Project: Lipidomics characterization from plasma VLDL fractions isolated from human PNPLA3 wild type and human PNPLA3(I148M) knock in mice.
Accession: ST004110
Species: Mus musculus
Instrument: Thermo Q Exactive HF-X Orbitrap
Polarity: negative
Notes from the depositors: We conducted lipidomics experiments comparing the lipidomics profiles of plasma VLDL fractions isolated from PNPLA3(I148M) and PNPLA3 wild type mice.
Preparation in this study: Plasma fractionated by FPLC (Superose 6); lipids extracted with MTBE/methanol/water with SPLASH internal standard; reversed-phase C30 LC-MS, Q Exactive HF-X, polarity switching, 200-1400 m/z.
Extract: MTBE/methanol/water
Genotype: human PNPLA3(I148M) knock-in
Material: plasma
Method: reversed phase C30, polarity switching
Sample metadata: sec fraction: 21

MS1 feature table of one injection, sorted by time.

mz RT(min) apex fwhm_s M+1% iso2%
325.1844 10.17 7.3e4 11 - -
330.1119 10.18 1.0e5 87 - -
357.0645 10.18 6.1e4 11 - -
362.9414 10.18 5.6e4 24 - -
247.7949 10.21 9.6e4 67 - -
250.1602 10.23 1.1e5 11 - -
536.9290 10.23 7.5e4 7 - -
550.9451 10.23 6.5e4 10 - -
372.1272 10.23 6.1e4 11 - -
658.8202 10.23 5.8e4 6 - -
231.0478 10.24 6.3e4 10 - -
522.9105 10.24 5.9e4 10 - -
299.0980 10.27 7.4e4 16 - -
219.0984 10.27 7.1e4 19 - -
249.0233 10.28 1.7e5 14 - -
702.5882 10.28 1.6e5 36 - -
642.8066 10.28 1.0e5 15 - -
372.1139 10.30 1.0e5 30 - -
224.8812 10.31 1.2e5 13 - -
242.1765 10.31 9.8e4 84 - -
550.8803 10.33 9.7e4 77 - -
514.9214 10.33 4.9e4 12 - -
769.5722 10.34 1.1e5 33 - -
248.8313 10.34 1.0e5 7 - -
280.0898 10.34 5.9e4 7 - -
770.9623 10.34 5.5e4 9 - -
249.9634 10.36 6.9e4 9 - -
552.9424 10.37 7.7e4 16 - -
301.5275 10.37 5.8e4 4 - -
582.8819 10.40 7.5e4 15 - -
237.0754 10.40 6.9e4 9 - -
235.9193 10.40 6.3e4 16 - -
299.0980 10.42 7.7e4 4 - -
248.7299 10.43 1.0e5 18 - -
367.1347 10.43 6.3e4 11 - -
224.8801 10.45 1.3e5 7 - -
550.9452 10.45 5.8e4 7 - -
610.8426 10.49 9.1e4 42 - -
343.1242 10.49 9.0e4 14 - -
287.0696 10.49 4.5e4 8 - -
484.9550 10.51 9.4e4 43 - -
231.0482 10.52 7.7e4 7 - -
472.9365 10.52 7.3e4 5 - -
845.5896 10.54 1.6e5 8 - -
267.0679 10.54 8.6e4 46 - -
372.1272 10.55 7.0e4 10 - -
536.9294 10.58 8.3e4 13 - -
814.6030 10.58 5.5e4 16 - -
745.5514 10.59 1.2e5 10 - -
658.8196 10.59 8.1e4 5 - -
237.0756 10.59 6.6e4 10 - -
280.0898 10.59 6.4e4 10 - -
362.9414 10.61 6.7e4 6 - -
248.8281 10.62 1.1e5 29 - -
482.9576 10.62 9.3e4 40 - -
250.1602 10.64 1.0e5 41 - -
311.0476 10.64 4.7e4 9 - -
652.8284 10.65 9.7e4 71 - -
208.0726 10.67 8.9e4 50 - -
735.5811 10.67 5.0e4 9 - -
249.9637 10.70 9.3e4 6 - -
550.9450 10.70 7.9e4 11 - -
212.9648 10.71 6.9e4 17 - -
224.8818 10.76 1.4e5 12 - -
334.0265 10.76 6.2e4 5 - -
248.7296 10.77 1.3e5 6 - -
248.8285 10.77 1.2e5 39 - -
249.1195 10.79 1.0e5 14 - -
353.9546 10.79 6.7e4 16 - -
610.8431 10.82 7.8e4 6 - -
294.9539 10.84 9.4e4 47 - -
243.0604 10.86 1.2e5 22 - -
552.9431 10.86 8.6e4 23 - -
250.9805 10.86 8.5e4 26 - -
248.9372 10.87 1.8e5 13 - -
362.9415 10.87 9.0e4 26 - -
540.8572 10.87 7.0e4 21 - -
304.9144 10.89 8.2e4 15 - -
727.6013 10.89 7.7e4 14 - -
249.9638 10.90 1.0e5 6 - -
253.1447 10.90 6.6e4 11 - -
244.1138 10.92 1.2e5 15 - -
642.8067 10.92 6.4e4 7 - -
582.8822 10.92 6.2e4 13 - -
514.9214 10.92 5.7e4 10 - -
317.0968 10.93 6.4e4 16 - -
227.0279 10.93 6.4e4 6 - -
236.9300 10.95 1.8e5 4 - -
224.8777 10.95 1.5e5 13 - -
845.5896 10.96 1.4e5 10 - -
415.9248 10.96 5.4e4 19 - -
249.9637 10.98 1.0e5 9 - -
624.8595 10.98 7.0e4 38 - -
640.8104 10.98 6.8e4 34 - -
399.9598 10.98 5.6e4 15 - -
237.0758 10.99 5.3e4 4 - -
249.0096 11.01 1.3e5 9 - -
846.5939 11.01 8.2e4 6 - -
550.8809 11.01 7.8e4 22 - -
346.9975 11.01 7.2e4 46 - -
616.8708 11.02 5.3e4 7 - -
325.1843 11.04 9.2e4 20 - -
550.9448 11.05 7.7e4 27 - -
357.0642 11.05 7.5e4 9 - -
249.0141 11.05 7.2e4 8 - -
369.1032 11.05 5.1e4 4 - -
540.9244 11.07 6.5e4 6 - -
355.0875 11.07 5.5e4 9 - -
249.9637 11.08 9.5e4 12 - -
242.1765 11.08 9.2e4 43 - -
253.1450 11.08 7.3e4 12 - -
403.0933 11.08 6.6e4 5 - -
642.8080 11.08 5.7e4 8 - -
314.9093 11.10 9.6e4 27 - -
339.9045 11.11 9.1e4 52 - -
652.8289 11.11 7.3e4 15 - -
556.8716 11.12 6.9e4 8 - -
372.1275 11.12 6.7e4 7 - -
814.6015 11.12 5.9e4 13 - -
484.9550 11.14 7.8e4 32 - -
280.0898 11.14 5.9e4 11 - -
249.1166 11.15 1.1e5 34 - -
311.1691 11.17 8.7e4 23 - -
287.0692 11.17 6.3e4 18 - -
735.5817 11.17 6.0e4 11 - -
458.8948 11.17 5.7e4 17 - -
248.7296 11.18 1.2e5 15 - -
262.9896 11.18 9.9e4 68 - -
610.8432 11.18 7.3e4 15 - -
552.9423 11.20 6.7e4 11 - -
602.8542 11.20 5.3e4 6 - -
248.8309 11.21 1.0e5 8 - -
294.9540 11.21 6.1e4 7 - -
249.2141 11.23 9.9e4 11 - -
800.5466 11.24 1.1e5 19 - -
540.8579 11.24 1.0e5 12 - -
550.8805 11.24 8.0e4 7 - -
245.9889 11.24 6.2e4 8 - -
212.9649 11.27 5.5e4 18 - -
209.1540 11.27 5.2e4 11 - -
248.9369 11.29 1.4e5 5 - -
343.1240 11.29 9.7e4 42 - -
353.9547 11.29 8.9e4 21 - -
267.0679 11.30 8.4e4 47 - -
624.8591 11.30 7.3e4 15 - -
472.9361 11.30 7.0e4 24 - -
482.9576 11.32 8.9e4 38 - -
538.9263 11.32 8.5e4 31 - -
838.9484 11.35 7.9e4 22 - -
850.5616 11.36 1.3e5 8 - -
248.9283 11.36 1.2e5 9 - -
243.0605 11.36 8.2e4 41 - -
230.0413 11.36 6.9e4 9 - -
237.0756 11.38 8.1e4 32 - -
301.5245 11.38 6.0e4 9 - -
562.8745 11.39 1.4e5 38 - -
372.1272 11.39 6.9e4 7 - -
250.9805 11.42 1.0e5 33 - -
304.9144 11.42 7.6e4 22 - -
452.9233 11.43 1.2e5 101 - -
582.8820 11.43 7.7e4 21 - -
362.9415 11.43 7.6e4 11 - -
219.0984 11.45 6.6e4 11 - -
455.4113 11.45 5.0e4 7 - -
299.9188 11.46 5.3e4 6 - -
367.1351 11.48 8.2e4 43 - -
294.9539 11.48 7.2e4 11 - -
393.9435 11.48 4.9e4 6 - -
314.9094 11.49 1.0e5 11 - -
824.5466 11.54 8.1e4 7 - -
403.0931 11.55 8.7e4 60 - -
466.9450 11.55 8.7e4 26 - -
443.1512 11.55 5.9e4 23 - -
248.8267 11.57 1.0e5 12 - -
262.9897 11.57 9.2e4 26 - -
536.8640 11.57 8.1e4 44 - -
325.1844 11.58 8.7e4 47 - -
384.9484 11.58 8.3e4 112 - -
826.5612 11.60 1.9e5 9 42 -
248.7294 11.60 9.8e4 4 - -
248.9327 11.60 9.1e4 8 - -
582.9088 11.63 6.6e4 53 - -
425.4008 11.64 8.1e4 12 - -
652.8284 11.64 7.3e4 17 - -
227.0280 11.64 6.8e4 4 - -
756.9458 11.64 6.7e4 10 - -
582.8814 11.66 8.5e4 4 - -
735.5823 11.66 6.8e4 5 - -
290.1196 11.66 5.7e4 9 - -
632.8833 11.67 5.5e4 12 - -
247.7948 11.70 8.4e4 35 - -
235.9192 11.71 5.7e4 8 - -
219.0983 11.71 5.6e4 16 - -
439.8891 11.71 5.2e4 8 - -
236.9299 11.73 8.7e4 19 - -
294.9538 11.73 6.9e4 19 - -
770.9615 11.73 6.8e4 7 - -
484.9544 11.73 5.8e4 4 - -
688.9577 11.74 6.8e4 13 - -
212.9648 11.74 6.4e4 10 - -
249.9638 11.76 7.4e4 6 - -
357.0642 11.76 5.2e4 8 - -
616.8703 11.76 4.6e4 13 - -
624.8589 11.77 6.9e4 38 - -
301.5262 11.77 6.0e4 26 - -
242.1765 11.79 9.1e4 43 - -
357.1154 11.79 5.7e4 8 - -
362.8758 11.80 6.2e4 12 - -
455.4110 11.80 6.0e4 13 - -
231.0487 11.80 5.3e4 6 - -
249.2144 11.82 8.9e4 6 - -
248.8302 11.85 1.2e5 30 - -
552.9427 11.85 8.3e4 59 - -
224.8795 11.86 1.4e5 12 - -
652.8286 11.86 9.8e4 26 - -
550.9448 11.86 8.5e4 27 - -
249.9639 11.86 8.4e4 7 - -
230.0415 11.86 7.2e4 12 - -
514.8937 11.91 1.3e5 23 - -
224.8762 11.92 1.3e5 13 - -
800.5457 11.92 8.8e4 11 - -
562.8739 11.95 1.4e5 6 - -
248.7297 11.95 9.7e4 19 - -
243.0604 11.96 8.3e4 20 - -
590.8971 11.96 6.7e4 7 - -
339.9045 11.99 7.1e4 21 - -
393.9433 11.99 6.3e4 11 - -
227.0280 11.99 5.2e4 8 - -
249.9638 12.01 1.3e5 10 - -
262.9896 12.01 8.7e4 74 - -
237.0756 12.01 8.2e4 53 - -
582.8815 12.01 7.9e4 10 - -
425.4004 12.01 5.1e4 5 - -
212.9647 12.02 6.9e4 11 - -
230.0414 12.02 6.8e4 18 - -
314.9089 12.02 6.0e4 11 - -
249.0096 12.04 1.5e5 23 - -
353.9546 12.05 8.8e4 27 - -
722.5894 12.05 8.1e4 10 - -
350.8675 12.07 1.3e5 14 - -
656.8231 12.07 1.1e5 59 - -
576.8828 12.07 7.4e4 5 - -
446.9063 12.08 1.3e5 22 - -
799.6107 12.10 1.6e5 18 - -
362.9415 12.10 8.3e4 6 - -
747.6125 12.11 1.9e5 25 - -
720.5911 12.11 1.8e5 12 - -
812.6282 12.11 1.2e5 22 - -
311.1693 12.11 9.1e4 42 - -
838.9482 12.11 8.8e4 40 - -
200.9190 12.11 7.3e4 9 - -
346.9973 12.13 8.9e4 55 - -
457.1674 12.13 4.5e4 7 - -
658.8198 12.15 6.6e4 4 - -
278.1111 12.15 5.7e4 7 - -
586.9034 12.17 2.2e5 46 - -
721.5864 12.17 1.3e5 26 - -
249.1182 12.17 1.2e5 19 - -
640.8102 12.17 9.6e4 23 - -
582.9090 12.17 8.7e4 15 - -
372.1273 12.17 7.7e4 22 - -
212.9105 12.18 2.0e5 7 - -
793.6295 12.18 4.6e4 8 - -
610.8430 12.20 8.6e4 42 - -
550.9452 12.20 8.2e4 24 - -
294.9538 12.20 8.0e4 10 - -
249.0144 12.21 7.1e4 5 - -
231.1100 12.21 5.3e4 5 - -
918.5500 12.23 1.5e5 8 51 -
424.9339 12.23 1.2e5 6 - -
248.7291 12.23 1.2e5 3 - -
249.2142 12.23 1.1e5 7 - -
727.6015 12.23 1.0e5 17 - -
467.4476 12.23 7.4e4 48 - -
219.0983 12.23 6.0e4 18 - -
455.4112 12.24 1.0e5 11 - -
701.5856 12.24 9.2e4 29 - -
329.1586 12.24 6.8e4 10 - -
468.9217 12.24 6.3e4 12 - -
483.4427 12.26 8.7e4 14 - -
436.9522 12.26 8.6e4 11 - -
509.8981 12.26 6.5e4 4 - -
480.9607 12.27 2.1e5 13 - -
590.8328 12.27 1.9e5 13 - -
352.8541 12.27 1.9e5 7 - -
568.8915 12.27 1.6e5 20 - -
530.9348 12.27 1.5e5 14 - -
454.9009 12.27 1.4e5 12 - -
526.8171 12.27 1.4e5 13 - -
434.9808 12.27 1.1e5 12 - -
224.8782 12.27 1.1e5 4 - -
313.0467 12.27 1.0e5 19 - -
690.9555 12.27 9.9e4 23 - -
468.9165 12.27 8.4e4 13 - -
448.9965 12.27 8.0e4 12 - -
426.9309 12.27 7.6e4 12 - -
285.9096 12.27 6.1e4 5 - -
253.0893 12.27 5.8e4 6 - -
221.1543 12.27 5.7e4 11 - -
470.9133 12.29 2.1e5 14 - -
532.9315 12.29 1.9e5 13 - -
505.9038 12.29 1.6e5 14 - -
357.0644 12.29 1.4e5 18 - -
570.8255 12.29 1.3e5 13 - -
528.8142 12.29 1.2e5 12 - -
726.6439 12.29 1.1e5 32 - -
620.7995 12.29 9.2e4 12 - -
414.1248 12.29 9.1e4 44 - -
358.0863 12.29 9.0e4 26 - -
438.9496 12.29 8.8e4 11 - -
453.4319 12.29 8.4e4 39 - -
524.9072 12.29 7.7e4 11 - -
699.6185 12.29 5.8e4 17 - -
212.9789 12.30 1.9e5 17 - -
504.8755 12.30 1.8e5 14 - -
508.8690 12.30 1.8e5 13 - -
469.9458 12.30 1.2e5 12 - -
602.8529 12.30 9.7e4 32 - -
386.1300 12.30 8.7e4 37 - -
544.8277 12.30 8.3e4 13 - -
287.0695 12.30 8.2e4 34 - -
574.8197 12.32 1.9e5 14 - -
876.5778 12.32 1.9e5 10 65 -
413.0911 12.32 1.7e5 7 - -
770.9615 12.32 1.2e5 11 - -
538.8374 12.32 1.1e5 11 - -
772.9595 12.32 1.1e5 12 - -
711.6547 12.32 9.6e4 19 - -
510.8657 12.32 9.0e4 13 - -
342.0533 12.32 7.8e4 30 - -
514.9017 12.32 5.1e4 10 - -
474.9076 12.33 1.8e5 14 - -
517.9223 12.33 1.8e5 14 - -
248.9365 12.33 1.6e5 4 - -
722.6184 12.33 1.4e5 12 - -
253.1447 12.33 1.4e5 16 - -
600.8537 12.33 1.4e5 11 - -
558.8685 12.33 1.4e5 11 - -
474.9331 12.33 1.4e5 10 - -
507.2077 12.33 1.3e5 19 - -
524.8200 12.33 1.1e5 13 - -
537.8676 12.33 8.8e4 12 - -
530.8106 12.33 7.6e4 9 - -
566.8928 12.35 1.7e5 14 - -
208.0725 12.35 1.5e5 19 - -
488.9490 12.35 1.2e5 12 - -
918.6144 12.35 1.0e5 13 - -
290.1195 12.35 9.3e4 12 - -
498.9708 12.35 9.2e4 12 - -
209.1541 12.35 9.1e4 21 - -
397.3689 12.35 8.7e4 24 - -
236.1056 12.35 7.7e4 15 - -
592.8296 12.35 7.6e4 9 - -
527.4675 12.35 6.7e4 13 - -
543.0276 12.35 6.4e4 10 - -
384.0837 12.35 5.8e4 10 - -
542.8306 12.36 1.4e5 14 - -
458.9559 12.36 1.3e5 10 - -
496.8504 12.36 1.2e5 12 - -
521.9162 12.36 1.1e5 13 - -
299.9192 12.36 1.0e5 14 - -
510.8910 12.36 9.2e4 11 - -
622.7966 12.36 8.3e4 11 - -
420.9397 12.36 8.2e4 4 - -
488.8622 12.36 8.2e4 12 - -
598.8568 12.36 8.1e4 18 - -
239.0670 12.36 7.5e4 25 - -
499.4358 12.36 7.2e4 12 - -
522.8884 12.36 7.1e4 11 - -
485.1622 12.36 6.1e4 9 - -
428.9638 12.36 6.0e4 10 - -
576.8162 12.38 1.0e5 13 - -
793.6296 12.38 9.1e4 10 - -
502.8814 12.38 8.2e4 14 - -
457.1671 12.38 8.0e4 25 - -
476.9043 12.38 6.5e4 9 - -
429.1357 12.38 6.1e4 5 - -
534.8671 12.39 1.9e5 14 - -
534.9301 12.39 1.6e5 17 - -
540.8333 12.39 1.5e5 14 - -
267.0681 12.39 1.3e5 23 - -
422.9368 12.39 1.1e5 13 - -
876.5240 12.39 1.1e5 9 - -
407.1693 12.39 9.5e4 7 - -
473.9401 12.39 7.8e4 11 - -
345.9830 12.39 6.0e4 12 - -
495.8558 12.39 5.5e4 9 - -
503.9071 12.40 1.6e5 14 - -
280.0899 12.40 9.0e4 15 - -
844.9485 12.40 7.4e4 13 - -
224.8746 12.42 1.5e5 36 - -
564.8956 12.42 1.4e5 16 - -
248.8301 12.42 1.3e5 20 - -
411.3851 12.42 1.2e5 23 - -
735.5824 12.42 1.0e5 50 - -
325.1845 12.42 7.3e4 11 - -
762.6034 12.42 5.7e4 12 - -
249.0099 12.44 1.4e5 16 - -
230.0413 12.44 7.6e4 19 - -
610.8433 12.45 1.1e5 31 - -
